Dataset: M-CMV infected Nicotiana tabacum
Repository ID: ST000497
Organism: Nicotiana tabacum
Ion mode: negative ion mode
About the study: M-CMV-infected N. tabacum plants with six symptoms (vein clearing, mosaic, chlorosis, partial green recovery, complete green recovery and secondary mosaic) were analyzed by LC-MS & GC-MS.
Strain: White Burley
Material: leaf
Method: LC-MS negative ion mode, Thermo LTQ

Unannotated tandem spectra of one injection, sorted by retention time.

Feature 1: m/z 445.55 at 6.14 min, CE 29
trace (0-5%): 332.35, 428.51
minor (5-20%): 190.98, 295.25, 314.34, 331.21, 416.40, 427.47
major (20-50%): 415.38
dominant (50-100%): 313.35

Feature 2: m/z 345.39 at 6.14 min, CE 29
minor (5-20%): 332.36
major (20-50%): 314.26, 331.38
dominant (50-100%): 313.30

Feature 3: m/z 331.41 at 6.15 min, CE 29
major (20-50%): 314.24, 331.35
dominant (50-100%): 313.29

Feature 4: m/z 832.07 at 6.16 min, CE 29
trace (0-5%): 756.28
major (20-50%): 742.75
dominant (50-100%): 699.71, 700.74, 741.81

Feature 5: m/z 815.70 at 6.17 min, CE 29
trace (0-5%): 555.36, 577.33
major (20-50%): 538.32, 560.35
dominant (50-100%): 537.27, 559.40

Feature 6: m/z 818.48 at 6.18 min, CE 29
trace (0-5%): 556.47, 578.54
minor (5-20%): 540.44, 562.40, 816.67
major (20-50%): 539.46, 561.38
dominant (50-100%): 537.49, 538.46, 559.33, 560.35

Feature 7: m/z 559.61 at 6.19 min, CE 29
major (20-50%): 428.36
dominant (50-100%): 427.33

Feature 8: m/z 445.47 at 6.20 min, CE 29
trace (0-5%): 295.18, 332.36, 428.43
minor (5-20%): 190.91, 314.33, 331.27, 416.44, 427.49
major (20-50%): 415.47
dominant (50-100%): 313.32

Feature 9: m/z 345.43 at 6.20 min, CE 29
minor (5-20%): 314.39, 332.26
major (20-50%): 331.30
dominant (50-100%): 313.36

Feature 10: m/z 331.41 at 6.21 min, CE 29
major (20-50%): 314.25, 331.38
dominant (50-100%): 313.29

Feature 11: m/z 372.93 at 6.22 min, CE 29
trace (0-5%): 353.91, 356.17, 360.42
minor (5-20%): 331.28, 342.38, 355.17, 373.28
major (20-50%): 359.34
dominant (50-100%): 341.31

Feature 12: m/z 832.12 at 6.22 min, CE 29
major (20-50%): 742.81
dominant (50-100%): 699.65, 700.76, 741.77

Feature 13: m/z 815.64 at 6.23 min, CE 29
trace (0-5%): 555.55
minor (5-20%): 538.35
major (20-50%): 560.38
dominant (50-100%): 537.39, 559.24

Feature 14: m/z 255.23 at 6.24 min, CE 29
trace (0-5%): 129.03, 209.83, 210.94, 223.01, 225.19, 226.16, 234.35, 238.23
minor (5-20%): 237.26
dominant (50-100%): 255.23

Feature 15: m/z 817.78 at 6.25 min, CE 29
trace (0-5%): 540.45, 578.44, 670.72
minor (5-20%): 562.34
major (20-50%): 537.32, 539.33, 561.30
dominant (50-100%): 538.36, 559.27, 560.31

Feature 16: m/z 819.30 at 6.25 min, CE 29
trace (0-5%): 537.39, 540.51, 559.57, 817.65
minor (5-20%): 538.41, 539.43, 560.38, 562.43, 698.53, 741.39
major (20-50%): 561.37, 671.49
dominant (50-100%): 697.56, 756.54

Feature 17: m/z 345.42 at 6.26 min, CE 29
minor (5-20%): 332.37
major (20-50%): 314.25, 331.21
dominant (50-100%): 313.30

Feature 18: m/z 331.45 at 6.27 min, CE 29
major (20-50%): 314.33, 331.20
dominant (50-100%): 313.31

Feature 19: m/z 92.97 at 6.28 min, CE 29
trace (0-5%): 65.05, 73.88, 89.86
dominant (50-100%): 92.73

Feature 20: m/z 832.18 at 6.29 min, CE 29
trace (0-5%): 709.55, 711.44, 769.90
minor (5-20%): 671.04, 698.37, 700.71, 768.57, 770.69
major (20-50%): 671.74, 699.64, 741.68, 742.87
dominant (50-100%): 697.41, 756.61

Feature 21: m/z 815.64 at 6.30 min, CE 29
trace (0-5%): 555.32, 577.41
minor (5-20%): 538.48
major (20-50%): 560.31
dominant (50-100%): 537.43, 559.29

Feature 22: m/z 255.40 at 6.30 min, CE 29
trace (0-5%): 136.92, 154.08, 179.99, 210.22, 211.00, 224.20, 225.10, 234.27, 235.59, 236.37, 238.16, 247.86
major (20-50%): 237.25
dominant (50-100%): 255.28

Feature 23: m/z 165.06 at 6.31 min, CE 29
major (20-50%): 73.82, 74.92, 99.76, 100.92, 101.88, 133.85, 136.00, 146.90, 149.01, 164.92
dominant (50-100%): 92.83, 120.96, 132.90, 136.89

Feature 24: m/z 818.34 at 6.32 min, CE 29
trace (0-5%): 539.51
minor (5-20%): 537.30, 538.25, 559.44, 560.37, 561.33, 670.64, 698.52, 741.51
major (20-50%): 671.54
dominant (50-100%): 697.50, 756.56

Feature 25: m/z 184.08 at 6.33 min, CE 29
minor (5-20%): 91.79, 92.92, 115.94, 119.98, 123.87, 138.98, 140.89, 144.93
major (20-50%): 88.79, 120.94, 145.96, 146.90
dominant (50-100%): 164.95, 165.95

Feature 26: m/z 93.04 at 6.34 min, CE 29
trace (0-5%): 61.90
dominant (50-100%): 92.71

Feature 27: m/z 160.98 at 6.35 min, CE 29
minor (5-20%): 58.73, 82.78, 100.94, 112.80, 114.81, 143.00
major (20-50%): 72.84, 84.76, 88.77, 96.73, 132.76, 160.89
dominant (50-100%): 116.83, 130.94

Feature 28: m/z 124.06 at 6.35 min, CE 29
trace (0-5%): 78.10
minor (5-20%): 59.71, 90.86, 91.96, 96.73, 105.75
major (20-50%): 79.16, 92.78, 103.83
dominant (50-100%): 61.64, 79.80, 104.81, 123.81

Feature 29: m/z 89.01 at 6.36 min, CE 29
minor (5-20%): 87.88
dominant (50-100%): 88.81

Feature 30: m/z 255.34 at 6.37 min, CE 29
trace (0-5%): 160.99, 196.12, 196.83, 197.99, 209.17, 212.15, 221.94, 223.03, 225.34, 236.13, 238.14
minor (5-20%): 210.92
major (20-50%): 237.13
dominant (50-100%): 255.34

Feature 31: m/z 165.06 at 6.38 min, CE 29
major (20-50%): 73.72, 86.84, 99.79, 100.83, 101.84, 133.93, 135.81, 146.89, 148.82, 164.80
dominant (50-100%): 92.80, 120.76, 132.89, 136.75

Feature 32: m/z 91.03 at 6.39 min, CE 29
minor (5-20%): 89.79
dominant (50-100%): 90.75

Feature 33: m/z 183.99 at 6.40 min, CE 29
minor (5-20%): 90.77, 91.76, 120.79, 122.87, 123.80, 133.90, 141.12, 145.97, 146.88, 153.97
major (20-50%): 88.76, 138.92
dominant (50-100%): 164.93, 165.89

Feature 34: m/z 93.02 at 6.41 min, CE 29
trace (0-5%): 61.91, 64.90, 71.96, 73.91
dominant (50-100%): 92.73

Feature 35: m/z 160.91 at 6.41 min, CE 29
minor (5-20%): 58.73, 98.86, 112.87, 114.87
major (20-50%): 72.77, 84.77, 88.81, 96.73, 100.72, 116.85, 143.01, 160.84
dominant (50-100%): 130.94, 132.82

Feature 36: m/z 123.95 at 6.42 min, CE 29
trace (0-5%): 90.76, 94.83
minor (5-20%): 59.83, 78.87, 91.65, 92.96, 103.71, 105.79
dominant (50-100%): 61.65, 79.72, 104.79, 123.87

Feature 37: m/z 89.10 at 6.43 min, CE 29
trace (0-5%): 74.87
dominant (50-100%): 88.75

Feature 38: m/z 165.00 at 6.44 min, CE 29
major (20-50%): 73.81, 99.86, 100.89, 101.87, 131.98, 133.98, 136.02, 146.97, 149.01, 164.91
dominant (50-100%): 92.79, 120.78, 132.83, 137.00

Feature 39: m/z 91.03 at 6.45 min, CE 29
trace (0-5%): 60.92, 72.98
dominant (50-100%): 90.84

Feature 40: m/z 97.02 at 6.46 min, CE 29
trace (0-5%): 52.70
dominant (50-100%): 96.83

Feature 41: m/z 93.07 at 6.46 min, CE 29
trace (0-5%): 59.89, 60.98, 61.97, 73.96, 74.94, 90.91
dominant (50-100%): 92.75

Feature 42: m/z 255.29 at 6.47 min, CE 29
trace (0-5%): 152.86, 191.84, 210.27, 224.05, 226.01, 242.03
minor (5-20%): 211.04, 223.12, 231.97, 237.17, 238.17, 241.27, 246.08
dominant (50-100%): 255.08

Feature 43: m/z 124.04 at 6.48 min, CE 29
trace (0-5%): 59.79, 90.51
minor (5-20%): 61.04, 91.75, 92.89, 103.70, 105.87
major (20-50%): 79.16, 79.81, 104.89
dominant (50-100%): 61.72, 123.84

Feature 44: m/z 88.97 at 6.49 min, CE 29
minor (5-20%): 87.93
dominant (50-100%): 88.80

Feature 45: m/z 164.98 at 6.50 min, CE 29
major (20-50%): 73.83, 100.11, 100.90, 101.81, 131.80, 133.90, 146.90, 164.98
dominant (50-100%): 92.83, 120.81, 132.90, 135.97, 136.91, 148.87

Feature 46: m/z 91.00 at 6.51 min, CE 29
trace (0-5%): 70.88
dominant (50-100%): 90.75

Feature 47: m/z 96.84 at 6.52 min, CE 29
trace (0-5%): 52.02, 52.71, 69.00
dominant (50-100%): 96.74

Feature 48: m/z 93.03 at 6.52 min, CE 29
trace (0-5%): 65.01, 71.94
dominant (50-100%): 92.82

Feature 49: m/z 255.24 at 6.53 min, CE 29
trace (0-5%): 192.86, 212.06, 225.00, 228.90, 233.80, 235.95, 241.46, 248.15
minor (5-20%): 211.09, 231.84, 237.10, 238.12, 240.69
dominant (50-100%): 255.28

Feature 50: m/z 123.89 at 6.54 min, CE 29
trace (0-5%): 76.84, 90.90, 91.94
minor (5-20%): 59.93, 78.88, 92.88, 103.98, 105.77
major (20-50%): 104.98, 123.77
dominant (50-100%): 61.72, 79.69

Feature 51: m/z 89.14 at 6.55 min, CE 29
trace (0-5%): 70.93
dominant (50-100%): 88.81

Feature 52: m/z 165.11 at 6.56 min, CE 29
major (20-50%): 73.82, 86.88, 100.88, 101.82, 102.87, 135.98, 146.99, 165.04
dominant (50-100%): 92.84, 120.92, 133.00, 133.86, 136.89, 149.00

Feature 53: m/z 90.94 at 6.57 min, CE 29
minor (5-20%): 90.05
dominant (50-100%): 90.74

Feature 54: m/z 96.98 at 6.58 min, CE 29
trace (0-5%): 52.79
dominant (50-100%): 96.73

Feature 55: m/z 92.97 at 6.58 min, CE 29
minor (5-20%): 91.77
dominant (50-100%): 92.70

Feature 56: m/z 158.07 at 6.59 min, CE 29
trace (0-5%): 96.85, 111.71, 112.98, 113.85, 138.92
dominant (50-100%): 158.02

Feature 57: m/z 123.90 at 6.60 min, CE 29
trace (0-5%): 59.76, 60.78, 92.88, 94.79
minor (5-20%): 91.98, 104.03, 104.95
major (20-50%): 123.74
dominant (50-100%): 61.79, 79.63

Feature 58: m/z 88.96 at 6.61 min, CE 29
trace (0-5%): 58.98, 70.88
dominant (50-100%): 88.72

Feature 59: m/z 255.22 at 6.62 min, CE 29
minor (5-20%): 169.02, 193.02, 209.78, 210.99, 222.41, 224.84, 228.97, 232.18, 238.02, 242.76, 244.54
major (20-50%): 237.13, 240.94
dominant (50-100%): 255.28

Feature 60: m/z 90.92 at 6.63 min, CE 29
trace (0-5%): 59.92, 73.08
dominant (50-100%): 90.67

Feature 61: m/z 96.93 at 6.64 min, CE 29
trace (0-5%): 52.65
dominant (50-100%): 96.76

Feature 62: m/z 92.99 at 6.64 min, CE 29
trace (0-5%): 72.97
dominant (50-100%): 92.77

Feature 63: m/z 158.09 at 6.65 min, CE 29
trace (0-5%): 96.90, 110.96, 111.84, 112.85, 138.88, 141.03
dominant (50-100%): 158.01

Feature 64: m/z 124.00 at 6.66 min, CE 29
trace (0-5%): 59.80, 92.67, 105.87
minor (5-20%): 78.61, 91.67, 104.09, 104.75
dominant (50-100%): 61.75, 79.63, 123.83

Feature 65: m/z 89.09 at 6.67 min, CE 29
trace (0-5%): 74.97
dominant (50-100%): 88.84

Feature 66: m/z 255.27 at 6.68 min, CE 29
trace (0-5%): 195.18, 210.16, 224.03, 229.26, 231.10, 238.36, 239.52, 241.10
minor (5-20%): 193.07, 211.03, 226.86, 251.81
major (20-50%): 237.07
dominant (50-100%): 254.94

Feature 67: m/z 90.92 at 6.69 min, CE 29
minor (5-20%): 90.11
dominant (50-100%): 90.73

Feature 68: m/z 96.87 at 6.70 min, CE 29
trace (0-5%): 52.72
dominant (50-100%): 96.68

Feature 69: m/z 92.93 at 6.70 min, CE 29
trace (0-5%): 91.05
dominant (50-100%): 92.74

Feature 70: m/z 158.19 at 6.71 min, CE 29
trace (0-5%): 111.02, 111.85, 112.97, 114.89, 126.97, 138.82, 140.85
dominant (50-100%): 157.98

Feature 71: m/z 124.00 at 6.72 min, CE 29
trace (0-5%): 59.65, 103.85
minor (5-20%): 79.09, 104.89
major (20-50%): 79.80
dominant (50-100%): 61.71, 123.82

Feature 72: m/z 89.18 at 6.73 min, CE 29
dominant (50-100%): 86.87

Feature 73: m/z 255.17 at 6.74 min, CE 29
trace (0-5%): 226.92, 228.72, 235.03, 237.88
minor (5-20%): 211.08, 212.28, 221.88, 234.31, 241.15, 242.79, 245.19, 245.98
dominant (50-100%): 237.17, 255.20

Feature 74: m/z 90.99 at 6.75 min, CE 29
minor (5-20%): 90.03
dominant (50-100%): 90.64

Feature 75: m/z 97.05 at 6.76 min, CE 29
trace (0-5%): 52.74, 63.93
dominant (50-100%): 96.71

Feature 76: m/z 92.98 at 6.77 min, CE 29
trace (0-5%): 73.04
dominant (50-100%): 92.82

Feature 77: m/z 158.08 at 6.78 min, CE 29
trace (0-5%): 96.88, 112.95, 114.99, 129.01, 139.08
minor (5-20%): 111.87
dominant (50-100%): 158.04

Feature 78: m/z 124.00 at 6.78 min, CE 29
trace (0-5%): 105.97
minor (5-20%): 78.96, 104.73
dominant (50-100%): 61.80, 79.60, 123.82

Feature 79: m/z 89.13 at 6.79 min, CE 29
minor (5-20%): 87.92
dominant (50-100%): 88.76

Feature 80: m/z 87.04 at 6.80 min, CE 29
minor (5-20%): 85.87
dominant (50-100%): 86.72

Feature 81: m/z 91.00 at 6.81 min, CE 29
trace (0-5%): 72.98
dominant (50-100%): 90.81

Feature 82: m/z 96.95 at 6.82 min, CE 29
trace (0-5%): 52.73
dominant (50-100%): 96.67

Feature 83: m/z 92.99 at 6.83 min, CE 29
minor (5-20%): 91.79
dominant (50-100%): 92.71

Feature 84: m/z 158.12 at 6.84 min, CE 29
trace (0-5%): 111.84, 112.90, 139.02
dominant (50-100%): 158.07

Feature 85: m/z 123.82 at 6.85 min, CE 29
trace (0-5%): 59.77, 77.95, 92.60, 104.34, 105.04
major (20-50%): 123.84
dominant (50-100%): 61.80, 79.45

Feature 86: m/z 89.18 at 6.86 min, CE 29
trace (0-5%): 87.77
dominant (50-100%): 88.73

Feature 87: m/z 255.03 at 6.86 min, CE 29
trace (0-5%): 114.99, 164.98, 183.28, 194.94, 211.17, 244.94
minor (5-20%): 210.33, 224.94, 233.06, 236.45, 237.33, 240.77, 242.61
dominant (50-100%): 255.03

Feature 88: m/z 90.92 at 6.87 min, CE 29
trace (0-5%): 73.91, 76.00
dominant (50-100%): 90.80

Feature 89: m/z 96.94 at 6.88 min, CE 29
trace (0-5%): 52.69
dominant (50-100%): 96.68

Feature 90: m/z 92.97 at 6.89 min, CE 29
minor (5-20%): 91.78
dominant (50-100%): 92.80

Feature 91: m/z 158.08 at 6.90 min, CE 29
trace (0-5%): 98.88, 111.13, 111.94, 112.99, 138.97
dominant (50-100%): 158.00
